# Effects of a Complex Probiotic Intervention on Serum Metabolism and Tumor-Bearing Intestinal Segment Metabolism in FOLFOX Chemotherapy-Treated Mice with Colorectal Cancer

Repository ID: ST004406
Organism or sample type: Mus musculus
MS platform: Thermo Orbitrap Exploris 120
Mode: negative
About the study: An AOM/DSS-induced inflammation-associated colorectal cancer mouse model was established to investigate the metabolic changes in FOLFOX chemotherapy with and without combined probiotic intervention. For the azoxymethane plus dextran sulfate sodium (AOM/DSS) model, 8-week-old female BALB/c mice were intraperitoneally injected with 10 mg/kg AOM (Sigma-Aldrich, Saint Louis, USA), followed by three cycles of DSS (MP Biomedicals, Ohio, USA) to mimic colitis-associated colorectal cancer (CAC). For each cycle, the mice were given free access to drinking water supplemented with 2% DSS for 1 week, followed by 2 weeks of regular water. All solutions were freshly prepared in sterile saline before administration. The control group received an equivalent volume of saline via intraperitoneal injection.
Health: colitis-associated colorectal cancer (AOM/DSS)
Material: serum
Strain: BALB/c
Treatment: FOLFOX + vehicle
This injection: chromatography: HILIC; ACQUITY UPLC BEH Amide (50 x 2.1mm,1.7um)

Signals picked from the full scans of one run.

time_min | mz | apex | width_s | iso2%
4.56 | 897.804 | 4.0e4 | 3 | -
4.56 | 154.974 | 3.9e4 | 10 | -
4.56 | 84.951 | 3.3e4 | 13 | -
4.56 | 91.151 | 3.2e4 | 4 | -
4.56 | 382.976 | 3.2e4 | 12 | -
4.56 | 221.030 | 2.8e4 | 10 | -
4.56 | 496.159 | 2.6e4 | 6 | -
4.56 | 143.071 | 2.4e4 | 7 | -
4.56 | 856.803 | 2.4e4 | 4 | -
4.57 | 768.327 | 1.7e6 | 5 | -
4.57 | 133.014 | 1.6e6 | 13 | -
4.57 | 101.024 | 7.7e5 | 10 | -
4.57 | 147.029 | 1.5e5 | 22 | -
4.57 | 195.050 | 1.3e5 | 38 | -
4.57 | 73.029 | 1.3e5 | 8 | -
4.57 | 511.882 | 9.9e4 | 5 | -
4.57 | 85.370 | 7.0e4 | 4 | -
4.57 | 878.829 | 6.0e4 | 4 | -
4.57 | 304.999 | 5.3e4 | 10 | -
4.57 | 889.818 | 5.1e4 | 3 | -
4.57 | 85.426 | 5.1e4 | 4 | -
4.57 | 867.837 | 5.0e4 | 4 | -
4.57 | 98.024 | 4.8e4 | 11 | -
4.57 | 111.020 | 4.6e4 | 44 | -
4.57 | 178.983 | 4.6e4 | 21 | -
4.57 | 790.810 | 4.2e4 | 3 | -
4.57 | 798.293 | 4.1e4 | 4 | -
4.57 | 90.009 | 3.9e4 | 10 | -
4.57 | 868.408 | 3.8e4 | 4 | -
4.57 | 115.040 | 3.8e4 | 9 | -
4.57 | 803.337 | 3.6e4 | 4 | -
4.57 | 75.008 | 3.4e4 | 9 | -
4.57 | 181.014 | 3.4e4 | 47 | -
4.57 | 119.035 | 3.2e4 | 11 | -
4.57 | 424.048 | 3.0e4 | 7 | -
4.57 | 344.957 | 2.6e4 | 37 | -
4.57 | 223.019 | 2.4e4 | 46 | -
4.58 | 796.322 | 3.0e5 | 4 | -
4.58 | 787.315 | 1.5e5 | 6 | -
4.58 | 82.954 | 8.6e4 | 19 | -
